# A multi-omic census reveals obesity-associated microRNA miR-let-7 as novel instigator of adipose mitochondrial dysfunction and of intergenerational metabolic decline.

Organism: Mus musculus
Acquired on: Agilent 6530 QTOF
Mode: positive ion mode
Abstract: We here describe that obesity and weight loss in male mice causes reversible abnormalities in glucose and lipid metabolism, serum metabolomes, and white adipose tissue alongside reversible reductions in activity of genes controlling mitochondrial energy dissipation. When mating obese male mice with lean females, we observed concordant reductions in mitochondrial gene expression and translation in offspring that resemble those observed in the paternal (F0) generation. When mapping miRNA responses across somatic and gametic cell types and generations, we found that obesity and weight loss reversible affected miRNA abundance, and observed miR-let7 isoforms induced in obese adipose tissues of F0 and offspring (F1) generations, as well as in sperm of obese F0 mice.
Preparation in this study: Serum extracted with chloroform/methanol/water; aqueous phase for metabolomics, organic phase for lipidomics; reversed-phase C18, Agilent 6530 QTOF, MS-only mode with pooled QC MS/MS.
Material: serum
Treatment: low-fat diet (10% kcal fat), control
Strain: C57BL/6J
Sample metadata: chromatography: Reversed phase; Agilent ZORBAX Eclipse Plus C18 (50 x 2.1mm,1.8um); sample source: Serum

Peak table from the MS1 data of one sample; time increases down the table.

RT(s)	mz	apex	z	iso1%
102	258.109	2.5e3	-	-
102	112.051	2.2e3	-	-
102	95.050	1.9e3	-	-
102	417.078	9.8e2	-	-
103	296.068	1.0e3	-	-
103	139.965	8.2e2	-	-
103	242.151	7.4e2	-	-
103	130.008	2.3e3	-	-
103	205.125	1.8e3	-	-
103	167.013	1.7e3	-	-
103	227.137	1.2e3	-	-
103	84.960	1.1e3	-	-
103	142.959	1.0e3	-	-
103	184.985	9.9e2	-	-
103	515.104	6.9e2	-	-
104	353.135	3.1e3	1	23
104	150.057	1.2e3	-	-
104	120.063	1.1e3	-	-
104	102.014	2.9e3	-	-
104	188.128	1.4e3	-	-
104	191.054	1.3e3	-	-
104	336.119	9.3e2	-	-
104	419.316	8.9e2	-	-
104	163.060	7.5e2	-	-
105	81.521	2.7e3	-	-
105	145.049	1.9e3	-	-
105	154.969	1.1e3	-	-
105	224.125	1.0e3	-	-
105	116.976	9.5e2	-	-
105	148.061	9.4e2	-	-
105	105.044	7.8e2	-	-
105	89.507	3.6e3	-	-
105	158.964	2.4e3	-	-
105	305.098	1.6e3	-	-
105	327.082	1.2e3	-	-
105	130.085	1.1e3	-	-
105	195.995	9.4e2	-	-
105	139.962	9.1e2	-	-
105	151.035	8.8e2	-	-
105	142.953	8.3e2	-	-
105	65.018	7.2e2	-	-
105	208.063	2.8e3	-	-
105	61.008	2.1e3	-	-
105	228.084	1.6e3	-	-
106	194.117	2.8e3	-	-
106	179.991	1.9e3	-	-
106	233.102	7.0e2	-	-
106	125.986	3.4e3	-	-
106	215.014	1.2e3	-	-
106	110.016	1.0e3	-	-
106	122.965	8.1e2	-	-
106	107.088	7.0e2	-	-
106	371.600	1.4e3	-	-
106	174.957	1.0e3	-	-
106	197.992	9.8e2	-	-
106	119.089	7.5e2	-	-
107	221.092	2.6e3	-	-
107	97.969	1.9e3	-	-
107	371.605	9.9e2	-	-
107	124.085	7.3e2	-	-
107	188.094	1.8e3	-	-
107	104.108	1.2e3	-	-
107	186.077	8.8e2	-	-
108	147.108	1.1e3	-	-
108	353.017	9.9e2	-	-
108	435.139	1.5e3	-	-
108	184.980	9.8e2	-	-
108	406.107	7.9e2	-	-
108	257.006	7.6e2	-	-
109	203.052	3.0e3	-	-
109	304.047	2.4e3	1	27
109	176.065	1.8e3	-	-
109	69.070	1.4e3	-	-
109	414.095	1.3e3	-	-
109	115.074	1.0e3	-	-
109	265.086	8.9e2	-	-
109	271.092	8.7e2	-	-
109	221.998	8.4e2	-	-
109	220.063	7.7e2	-	-
109	272.100	7.0e2	-	-
109	288.077	2.5e3	-	-
109	419.169	1.3e3	-	-
109	427.165	1.2e3	-	-
109	331.001	9.1e2	-	-
109	405.184	8.3e2	-	-
109	325.000	7.0e2	-	-
109	379.046	4.4e3	-	-
109	174.124	2.7e3	-	-
109	392.116	2.2e3	-	-
109	393.033	2.1e3	1	26
109	326.028	1.7e3	-	-
109	215.981	1.0e3	-	-
109	312.961	8.8e2	-	-
110	322.109	2.5e3	-	-
110	302.047	1.9e3	-	-
110	281.026	1.7e3	-	-
110	408.002	1.4e3	-	-
110	353.093	1.3e3	-	-
110	175.120	1.3e3	-	-
110	178.971	9.7e2	-	-
110	179.053	8.0e2	-	-
110	263.074	7.1e2	-	-
110	141.016	3.9e3	-	-
110	119.034	3.8e3	-	-
110	73.029	1.9e3	-	-
110	215.000	1.5e3	-	-
110	182.029	1.4e3	-	-
110	55.018	1.3e3	-	-
110	83.060	1.2e3	-	-
110	111.015	9.6e2	-	-
110	99.509	8.6e2	-	-
110	290.984	8.0e2	-	-
110	344.125	7.3e2	-	-
110	255.004	4.4e3	-	-
110	198.007	2.7e3	-	-
110	259.028	2.0e3	-	-
110	103.036	1.2e3	-	-
110	211.984	1.0e3	-	-
110	441.081	7.2e2	-	-
111	156.981	1.8e3	-	-
111	289.974	1.4e3	-	-
111	90.504	1.3e3	-	-
111	212.985	7.7e2	-	-
111	162.074	7.5e2	-	-
111	290.976	7.4e2	-	-
111	188.998	1.9e3	-	-
111	125.986	1.4e3	-	-
111	130.052	1.3e3	-	-
111	238.980	1.1e3	-	-
111	183.079	1.1e3	-	-
111	76.040	1.0e3	-	-
112	130.008	1.8e3	-	-
112	248.146	9.0e2	-	-
112	207.009	7.4e2	-	-
112	124.086	7.1e2	-	-
112	230.025	3.2e3	-	-
112	245.161	3.0e3	-	-
112	104.070	9.5e2	-	-
112	419.319	8.9e2	-	-
112	158.003	3.9e3	-	-
112	316.135	2.1e3	-	-
112	102.015	2.0e3	-	-
112	158.963	1.4e3	-	-
112	262.038	1.4e3	-	-
112	262.130	1.1e3	-	-
112	179.991	9.2e2	-	-
112	146.079	7.1e2	-	-
112	144.063	7.1e2	-	-
113	90.055	3.4e3	-	-
113	361.138	2.6e3	-	-
113	178.122	1.1e3	-	-
113	230.154	9.3e2	-	-
113	194.115	8.2e2	-	-
113	151.036	7.5e2	-	-
113	154.048	4.1e3	-	-
113	304.102	1.5e3	-	-
113	276.143	3.9e3	1	20
113	261.028	1.7e3	-	-
113	195.994	8.8e2	-	-
113	194.118	8.7e2	-	-
113	133.007	7.8e2	-	-
113	215.016	7.6e2	-	-
114	251.074	1.4e3	-	-
114	208.065	1.3e3	-	-
114	128.069	9.2e2	-	-
114	230.159	7.9e2	-	-
114	290.085	2.6e3	-	-
114	105.012	1.2e3	-	-
114	289.032	8.5e2	-	-
115	262.016	4.1e3	-	-
115	43.019	4.0e3	-	-
115	359.089	2.2e3	-	-
115	69.034	1.8e3	-	-
115	366.064	1.7e3	-	-
115	263.024	1.6e3	-	-
115	285.006	1.5e3	-	-
115	184.028	1.5e3	-	-
115	134.027	1.5e3	-	-
115	137.064	1.2e3	-	-
115	217.991	9.5e2	-	-
115	72.938	9.1e2	-	-
115	272.098	8.6e2	-	-
115	119.090	8.4e2	-	-
115	85.028	7.8e2	-	-
115	275.047	3.0e3	-	-
115	182.030	2.2e3	-	-
115	164.993	1.8e3	-	-
115	204.982	1.6e3	-	-
115	185.043	1.5e3	-	-
115	282.031	1.3e3	-	-
115	173.028	1.2e3	-	-
115	191.051	1.1e3	-	-
115	147.022	1.1e3	-	-
115	335.118	1.1e3	-	-
115	253.061	9.8e2	-	-
115	142.954	9.7e2	-	-
115	104.026	9.3e2	-	-
115	183.985	8.4e2	-	-
115	187.043	8.1e2	-	-
115	197.999	7.7e2	-	-
